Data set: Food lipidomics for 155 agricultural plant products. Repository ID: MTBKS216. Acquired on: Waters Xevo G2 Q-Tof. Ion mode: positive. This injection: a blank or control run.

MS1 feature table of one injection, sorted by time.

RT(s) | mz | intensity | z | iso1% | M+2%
182 | 567.376 | 2.6e2 | - | - | -
182 | 219.177 | 2.4e2 | - | - | -
182 | 142.125 | 1.8e2 | - | - | -
183 | 422.330 | 2.9e2 | - | - | -
183 | 213.182 | 2.0e2 | - | - | -
183 | 155.974 | 1.7e2 | - | - | -
183 | 190.954 | 3.6e2 | - | - | -
183 | 234.055 | 2.1e2 | - | - | -
183 | 414.269 | 4.2e2 | - | - | -
184 | 183.153 | 1.9e2 | - | - | -
184 | 437.335 | 1.8e2 | - | - | -
185 | 182.988 | 2.0e2 | - | - | -
186 | 445.120 | 3.7e2 | - | - | -
186 | 169.124 | 2.9e2 | - | - | -
186 | 150.024 | 4.4e2 | - | - | -
186 | 207.158 | 2.6e2 | - | - | -
186 | 301.213 | 2.5e2 | - | - | -
187 | 449.341 | 3.4e2 | - | - | -
187 | 566.381 | 3.6e2 | 1 | 54 | -
187 | 524.408 | 1.7e2 | - | - | -
188 | 422.327 | 5.5e2 | - | - | -
188 | 113.136 | 2.0e2 | - | - | -
189 | 478.351 | 5.3e2 | - | - | -
189 | 171.153 | 4.1e2 | - | - | -
189 | 429.242 | 4.1e2 | - | - | -
189 | 155.113 | 2.0e2 | - | - | -
189 | 445.126 | 1.7e2 | - | - | -
191 | 259.195 | 3.6e2 | - | - | -
191 | 430.388 | 2.1e2 | - | - | -
191 | 150.026 | 3.4e2 | - | - | -
191 | 237.183 | 1.8e2 | - | - | -
191 | 147.065 | 1.7e2 | - | - | -
191 | 402.362 | 1.9e2 | - | - | -
191 | 172.169 | 1.9e2 | - | - | -
192 | 155.120 | 1.9e2 | - | - | -
192 | 210.080 | 1.9e2 | - | - | -
192 | 414.268 | 1.7e2 | - | - | -
192 | 280.162 | 3.6e2 | - | - | -
192 | 137.103 | 1.7e2 | - | - | -
192 | 279.094 | 1.6e2 | - | - | -
193 | 373.317 | 3.8e2 | - | - | -
193 | 199.173 | 2.7e2 | - | - | -
193 | 413.262 | 5.8e2 | - | - | -
193 | 285.225 | 2.0e2 | - | - | -
193 | 451.360 | 1.6e2 | - | - | -
194 | 219.177 | 3.4e2 | - | - | -
194 | 280.168 | 2.7e2 | - | - | -
194 | 128.113 | 2.7e2 | - | - | -
194 | 372.330 | 2.3e2 | - | - | -
194 | 449.328 | 3.6e2 | - | - | -
194 | 566.376 | 3.4e2 | - | - | -
195 | 437.344 | 2.3e2 | - | - | -
195 | 150.024 | 2.2e2 | - | - | -
195 | 195.130 | 1.9e2 | - | - | -
195 | 436.338 | 3.1e2 | - | - | -
195 | 478.358 | 2.0e2 | - | - | -
195 | 142.122 | 3.0e2 | - | - | -
196 | 280.161 | 2.2e2 | - | - | -
196 | 413.268 | 5.4e2 | - | - | -
196 | 183.146 | 2.6e2 | - | - | -
196 | 169.140 | 4.2e2 | - | - | -
196 | 251.127 | 3.3e2 | - | - | -
196 | 328.322 | 2.7e2 | - | - | -
196 | 128.108 | 1.7e2 | - | - | -
197 | 450.361 | 4.8e2 | - | - | -
197 | 194.117 | 2.0e2 | - | - | -
197 | 449.346 | 1.7e2 | - | - | -
197 | 207.164 | 3.9e2 | - | - | -
197 | 413.283 | 3.3e2 | - | - | -
197 | 199.174 | 2.7e2 | - | - | -
197 | 182.988 | 2.6e2 | - | - | -
197 | 219.178 | 1.9e2 | - | - | -
197 | 169.134 | 5.0e2 | - | - | -
197 | 566.384 | 3.2e2 | - | - | -
198 | 139.126 | 2.8e2 | - | - | -
198 | 183.151 | 2.5e2 | - | - | -
198 | 199.169 | 3.2e2 | - | - | -
198 | 413.262 | 4.0e2 | - | - | -
198 | 130.051 | 2.1e2 | - | - | -
199 | 209.083 | 3.8e2 | - | - | -
199 | 566.366 | 2.6e2 | - | - | -
200 | 227.203 | 2.2e2 | - | - | -
200 | 149.028 | 6.0e2 | - | - | -
200 | 397.416 | 5.6e2 | - | - | -
200 | 371.314 | 4.0e2 | - | - | -
200 | 436.344 | 2.4e2 | - | - | -
201 | 280.165 | 2.3e2 | - | - | -
202 | 206.152 | 3.1e2 | - | - | -
202 | 147.928 | 3.0e2 | - | - | -
202 | 301.215 | 2.9e2 | - | - | -
204 | 169.138 | 4.2e2 | - | - | -
204 | 413.266 | 3.7e2 | - | - | -
204 | 301.221 | 2.1e2 | - | - | -
204 | 566.374 | 2.4e2 | - | - | -
204 | 399.348 | 2.2e2 | - | - | -
204 | 207.158 | 2.1e2 | - | - | -
204 | 280.165 | 2.0e2 | - | - | -
204 | 139.127 | 2.0e2 | - | - | -
205 | 171.147 | 5.8e2 | - | - | -
205 | 427.379 | 4.5e2 | - | - | -
205 | 129.102 | 2.0e2 | - | - | -
205 | 451.358 | 1.6e2 | - | - | -
205 | 155.117 | 1.7e2 | - | - | -
205 | 199.169 | 2.4e2 | - | - | -
205 | 436.329 | 2.1e2 | - | - | -
206 | 340.345 | 3.2e2 | - | - | -
206 | 441.306 | 1.8e2 | - | - | -
206 | 464.369 | 1.6e2 | - | - | -
206 | 151.123 | 5.2e2 | - | - | -
206 | 420.323 | 5.9e2 | - | - | -
206 | 128.112 | 2.2e2 | - | - | -
206 | 369.382 | 1.8e2 | - | - | -
206 | 139.124 | 1.8e2 | - | - | -
206 | 197.000 | 1.8e2 | - | - | -
207 | 413.258 | 4.4e2 | - | - | -
207 | 301.215 | 3.7e2 | - | - | -
207 | 183.149 | 2.7e2 | - | - | -
208 | 167.032 | 4.6e2 | - | - | -
208 | 251.135 | 2.7e2 | - | - | -
208 | 171.150 | 6.0e2 | - | - | -
208 | 441.297 | 2.5e2 | - | - | -
208 | 371.315 | 2.4e2 | - | - | -
209 | 219.178 | 3.2e2 | - | - | -
209 | 280.162 | 2.4e2 | - | - | -
209 | 128.111 | 1.8e2 | - | - | -
209 | 199.170 | 4.2e2 | - | - | -
209 | 128.107 | 3.5e2 | - | - | -
209 | 197.004 | 2.7e2 | - | - | -
209 | 155.122 | 1.8e2 | - | - | -
210 | 151.123 | 3.0e2 | - | - | -
210 | 167.036 | 5.0e2 | - | - | -
210 | 371.307 | 2.5e2 | - | - | -
210 | 450.366 | 2.1e2 | - | - | -
210 | 451.356 | 2.0e2 | - | - | -
210 | 519.130 | 1.9e2 | - | - | -
211 | 421.320 | 3.1e2 | 1 | 30 | -
211 | 155.116 | 2.9e2 | - | - | -
211 | 436.349 | 2.1e2 | - | - | -
211 | 339.346 | 3.7e2 | - | - | -
211 | 171.136 | 4.4e2 | - | - | -
211 | 413.258 | 3.7e2 | - | - | -
211 | 441.303 | 1.8e2 | - | - | -
212 | 566.391 | 2.9e2 | - | - | -
212 | 400.352 | 1.6e2 | - | - | -
212 | 128.108 | 2.8e2 | - | - | -
212 | 142.124 | 4.1e2 | - | - | -
212 | 139.123 | 3.1e2 | - | - | -
213 | 129.102 | 1.9e2 | - | - | -
213 | 441.381 | 2.2e2 | - | - | -
213 | 156.140 | 2.1e2 | - | - | -
213 | 392.283 | 4.7e2 | - | - | -
213 | 137.110 | 2.4e2 | - | - | -
213 | 301.209 | 2.2e2 | - | - | -
213 | 427.389 | 1.8e2 | - | - | -
213 | 393.296 | 3.4e2 | - | - | -
213 | 215.023 | 1.6e2 | - | - | -
214 | 371.316 | 3.3e2 | - | - | -
214 | 128.110 | 4.4e2 | - | - | -
214 | 153.124 | 1.8e2 | - | - | -
214 | 156.113 | 1.7e2 | - | - | -
214 | 301.220 | 2.7e2 | - | - | -
215 | 199.167 | 3.1e2 | - | - | -
215 | 190.962 | 5.3e2 | - | - | -
215 | 450.350 | 5.2e2 | - | - | -
215 | 279.160 | 3.2e2 | - | - | -
215 | 207.158 | 2.1e2 | - | - | -
215 | 153.139 | 1.6e2 | - | - | -
215 | 169.137 | 5.5e2 | - | - | -
216 | 142.125 | 2.6e2 | - | - | -
216 | 400.356 | 1.7e2 | - | - | -
216 | 169.131 | 4.3e2 | - | - | -
216 | 137.109 | 3.0e2 | - | - | -
217 | 279.158 | 5.0e2 | - | - | -
217 | 183.149 | 5.3e2 | - | - | -
217 | 436.335 | 3.2e2 | - | - | -
217 | 197.001 | 1.9e2 | - | - | -
217 | 280.172 | 3.7e2 | - | - | -
218 | 128.109 | 2.0e2 | - | - | -
218 | 279.092 | 1.6e2 | - | - | -
218 | 151.123 | 3.4e2 | - | - | -
218 | 399.335 | 3.3e2 | - | - | -
219 | 436.346 | 2.9e2 | - | - | -
219 | 201.149 | 2.8e2 | - | - | -
219 | 219.179 | 2.4e2 | - | - | -
219 | 392.297 | 4.9e2 | - | - | -
219 | 195.129 | 2.2e2 | - | - | -
220 | 137.108 | 2.4e2 | - | - | -
220 | 197.164 | 1.7e2 | - | - | -
220 | 209.077 | 6.0e2 | - | - | -
220 | 934.648 | 2.1e2 | - | - | -
220 | 436.336 | 1.6e2 | - | - | -
220 | 206.147 | 1.6e2 | - | - | -
221 | 934.628 | 4.7e2 | - | - | -
221 | 209.087 | 2.7e2 | - | - | -
221 | 183.140 | 1.9e2 | - | - | -
221 | 185.125 | 1.7e2 | - | - | -
221 | 269.252 | 1.7e2 | - | - | -
221 | 156.135 | 1.6e2 | - | - | -
221 | 188.952 | 3.9e2 | - | - | -
222 | 413.262 | 2.6e2 | - | - | -
222 | 171.134 | 2.9e2 | - | - | -
222 | 155.113 | 3.4e2 | - | - | -
222 | 450.362 | 1.8e2 | - | - | -
223 | 419.324 | 3.3e2 | - | - | -
223 | 567.377 | 3.2e2 | - | - | -
223 | 199.178 | 2.6e2 | - | - | -
223 | 427.367 | 2.5e2 | - | - | -
223 | 111.117 | 2.3e2 | - | - | -
223 | 207.158 | 3.1e2 | - | - | -
223 | 367.377 | 2.5e2 | - | - | -
224 | 170.136 | 4.9e2 | - | - | -
224 | 139.125 | 3.0e2 | - | - | -
224 | 450.355 | 2.5e2 | - | - | -
224 | 171.105 | 1.9e2 | - | - | -
224 | 209.085 | 1.7e2 | - | - | -
224 | 279.159 | 5.6e2 | - | - | -
224 | 137.107 | 1.7e2 | - | - | -
225 | 183.148 | 3.4e2 | - | - | -
225 | 207.162 | 3.6e2 | - | - | -
225 | 301.216 | 3.5e2 | - | - | -
225 | 392.272 | 3.7e2 | - | - | -
226 | 371.323 | 1.7e2 | - | - | -
226 | 139.127 | 2.3e2 | - | - | -
226 | 156.140 | 1.9e2 | - | - | -
227 | 219.173 | 3.6e2 | - | - | -
227 | 209.081 | 2.2e2 | - | - | -
227 | 447.353 | 4.5e2 | - | - | -
227 | 392.277 | 3.5e2 | - | - | -
227 | 198.157 | 2.4e2 | - | - | -
227 | 158.152 | 2.3e2 | - | - | -
227 | 449.343 | 1.8e2 | - | - | -
227 | 111.096 | 1.6e2 | - | - | -
227 | 338.342 | 5.3e2 | - | - | -
227 | 171.157 | 4.0e2 | - | - | -
227 | 128.110 | 3.9e2 | - | - | -
228 | 169.138 | 5.4e2 | - | - | -
228 | 139.123 | 1.9e2 | - | - | -
228 | 485.433 | 5.4e2 | - | - | -
228 | 183.152 | 2.6e2 | - | - | -
228 | 472.440 | 5.8e2 | 1 | 25 | -
228 | 203.130 | 2.7e2 | - | - | -
228 | 217.108 | 1.8e2 | - | - | -
229 | 203.133 | 3.6e2 | - | - | -
229 | 167.038 | 5.8e2 | - | - | -
229 | 199.178 | 2.2e2 | - | - | -
229 | 473.437 | 1.8e2 | - | - | -
229 | 172.155 | 1.7e2 | - | - | -
229 | 129.100 | 4.0e2 | - | - | -
229 | 128.111 | 3.6e2 | - | - | -
229 | 448.349 | 2.7e2 | - | - | -
229 | 155.117 | 2.1e2 | - | - | -
230 | 357.293 | 3.8e2 | - | - | -
230 | 287.227 | 2.7e2 | - | - | -
230 | 167.035 | 4.3e2 | - | - | -
230 | 444.397 | 3.2e2 | - | - | -
230 | 392.280 | 3.6e2 | - | - | -
230 | 436.339 | 1.9e2 | - | - | -
231 | 419.317 | 4.6e2 | - | - | -
231 | 315.261 | 3.0e2 | - | - | -
231 | 125.109 | 2.2e2 | - | - | -
231 | 197.003 | 2.8e2 | - | - | -
231 | 279.161 | 3.5e2 | - | - | -
231 | 183.149 | 3.0e2 | - | - | -
232 | 209.080 | 2.6e2 | - | - | -
232 | 339.347 | 1.8e2 | - | - | -
232 | 149.022 | 5.4e2 | - | - | -
232 | 199.176 | 2.2e2 | - | - | -
232 | 209.085 | 1.8e2 | - | - | -
233 | 447.347 | 2.8e2 | - | - | -
233 | 153.132 | 2.8e2 | - | - | -
233 | 413.259 | 2.5e2 | - | - | -
233 | 444.405 | 2.5e2 | - | - | -
233 | 155.119 | 1.9e2 | - | - | -
233 | 449.357 | 2.5e2 | - | - | -
234 | 436.341 | 3.5e2 | - | - | -
234 | 149.031 | 2.4e2 | - | - | -
234 | 207.164 | 1.6e2 | - | - | -
234 | 327.082 | 1.9e2 | - | - | -
234 | 156.143 | 1.6e2 | - | - | -
235 | 158.154 | 1.8e2 | - | - | -
235 | 156.116 | 3.1e2 | - | - | -
235 | 129.103 | 2.9e2 | - | - | -
235 | 219.176 | 2.5e2 | - | - | -
235 | 172.156 | 2.2e2 | - | - | -
235 | 155.115 | 1.8e2 | - | - | -
235 | 156.138 | 1.7e2 | - | - | -
235 | 159.066 | 2.6e2 | - | - | -
236 | 445.121 | 5.6e2 | - | - | -
236 | 206.156 | 3.7e2 | - | - | -
236 | 181.120 | 2.7e2 | - | - | -
236 | 309.226 | 1.9e2 | - | - | -
236 | 207.168 | 4.4e2 | - | - | -
236 | 462.147 | 2.7e2 | - | - | -
236 | 195.123 | 1.8e2 | - | - | -
236 | 736.477 | 1.6e2 | - | - | -
237 | 183.150 | 5.5e2 | - | - | -
237 | 167.031 | 4.4e2 | - | - | -
237 | 413.271 | 2.1e2 | - | - | -
237 | 207.151 | 1.7e2 | - | - | -
237 | 446.115 | 2.6e2 | - | - | -
237 | 149.024 | 6.0e2 | - | - | -
237 | 301.218 | 2.5e2 | - | - | -
237 | 151.128 | 2.4e2 | - | - | -
237 | 566.372 | 2.3e2 | - | - | -
237 | 217.105 | 2.3e2 | - | - | -
237 | 393.280 | 1.6e2 | - | - | -
238 | 285.225 | 5.2e2 | - | - | -
238 | 428.391 | 2.8e2 | - | - | -
238 | 153.095 | 1.9e2 | - | - | -
238 | 419.322 | 1.8e2 | - | - | -
238 | 139.044 | 4.0e2 | - | - | -
238 | 125.108 | 2.1e2 | - | - | -
238 | 167.031 | 1.7e2 | - | - | -
239 | 392.289 | 4.5e2 | - | - | -
239 | 139.123 | 4.4e2 | - | - | -
239 | 171.151 | 5.7e2 | - | - | -
239 | 428.379 | 4.2e2 | - | - | -
239 | 151.120 | 3.6e2 | - | - | -
239 | 128.104 | 2.4e2 | - | - | -
240 | 155.117 | 1.6e2 | - | - | -
241 | 128.110 | 4.5e2 | - | - | -
241 | 167.037 | 3.9e2 | - | - | -
241 | 420.318 | 3.3e2 | - | - | -
241 | 279.093 | 2.0e2 | - | - | -
241 | 228.194 | 1.9e2 | - | - | -
241 | 301.214 | 2.9e2 | - | - | -
241 | 156.136 | 2.2e2 | - | - | -
242 | 338.347 | 4.8e2 | - | - | -
242 | 279.159 | 3.6e2 | - | - | -
242 | 207.159 | 2.5e2 | - | - | -
242 | 170.153 | 1.7e2 | - | - | -
243 | 167.034 | 3.3e2 | - | - | -
243 | 436.353 | 2.6e2 | - | - | -
243 | 151.122 | 2.4e2 | - | - | -
243 | 279.165 | 3.5e2 | - | - | -
243 | 129.103 | 2.6e2 | - | - | -
244 | 419.319 | 1.6e2 | - | - | -
244 | 167.037 | 4.3e2 | - | - | -
244 | 128.106 | 3.4e2 | - | - | -
244 | 338.342 | 3.2e2 | - | - | -
244 | 155.119 | 2.0e2 | - | - | -
245 | 301.223 | 2.6e2 | - | - | -
245 | 251.181 | 1.9e2 | - | - | -
245 | 279.160 | 3.5e2 | - | - | -
245 | 142.124 | 2.7e2 | - | - | -
245 | 128.109 | 2.7e2 | - | - | -
245 | 213.180 | 1.6e2 | - | - | -
246 | 185.121 | 2.2e2 | - | - | -
246 | 237.115 | 1.7e2 | - | - | -
246 | 142.130 | 3.0e2 | - | - | -
246 | 207.164 | 2.6e2 | - | - | -
247 | 217.110 | 1.7e2 | - | - | -
247 | 199.180 | 1.6e2 | - | - | -
248 | 182.089 | 3.1e2 | - | - | -
248 | 139.123 | 3.0e2 | - | - | -
248 | 428.369 | 1.7e2 | - | - | -
248 | 156.146 | 1.7e2 | - | - | -
248 | 428.380 | 2.7e2 | - | - | -
249 | 368.387 | 3.5e2 | - | - | -
249 | 151.123 | 2.6e2 | - | - | -
249 | 301.219 | 3.2e2 | - | - | -
249 | 151.127 | 1.8e2 | - | - | -
250 | 188.966 | 3.0e2 | - | - | -
250 | 209.080 | 2.3e2 | - | - | -
250 | 128.111 | 1.8e2 | - | - | -
250 | 156.138 | 1.7e2 | - | - | -
251 | 172.154 | 2.0e2 | - | - | -
251 | 338.334 | 1.9e2 | - | - | -
251 | 219.175 | 2.3e2 | - | - | -
251 | 199.169 | 2.9e2 | - | - | -
251 | 151.124 | 2.8e2 | - | - | -
251 | 142.123 | 2.4e2 | - | - | -
251 | 413.260 | 1.8e2 | - | - | -
251 | 191.072 | 1.8e2 | - | - | -
253 | 196.996 | 3.1e2 | - | - | -
253 | 392.289 | 5.9e2 | - | - | -
253 | 215.022 | 1.7e2 | - | - | -
253 | 167.034 | 5.3e2 | - | - | -
253 | 279.092 | 1.9e2 | - | - | -
253 | 199.172 | 3.6e2 | - | - | -
253 | 139.127 | 3.3e2 | - | - | -
253 | 213.144 | 2.6e2 | - | - | -
254 | 234.055 | 2.8e2 | - | - | -
254 | 155.116 | 2.5e2 | - | - | -
254 | 170.152 | 1.9e2 | - | - | -
254 | 419.312 | 2.1e2 | - | - | -
255 | 183.147 | 4.6e2 | - | - | -
255 | 156.110 | 2.1e2 | - | - | -
255 | 209.078 | 2.8e2 | - | - | -
255 | 279.150 | 3.7e2 | - | - | -
256 | 510.518 | 3.4e2 | - | - | -
256 | 184.144 | 3.3e2 | - | - | -
256 | 338.348 | 4.5e2 | - | - | -
256 | 111.094 | 2.6e2 | - | - | -
256 | 155.120 | 2.4e2 | - | - | -
256 | 191.071 | 3.8e2 | - | - | -
256 | 167.035 | 3.2e2 | - | - | -
256 | 131.109 | 3.1e2 | - | - | -
257 | 566.380 | 2.8e2 | - | - | -
257 | 199.176 | 2.7e2 | - | - | -
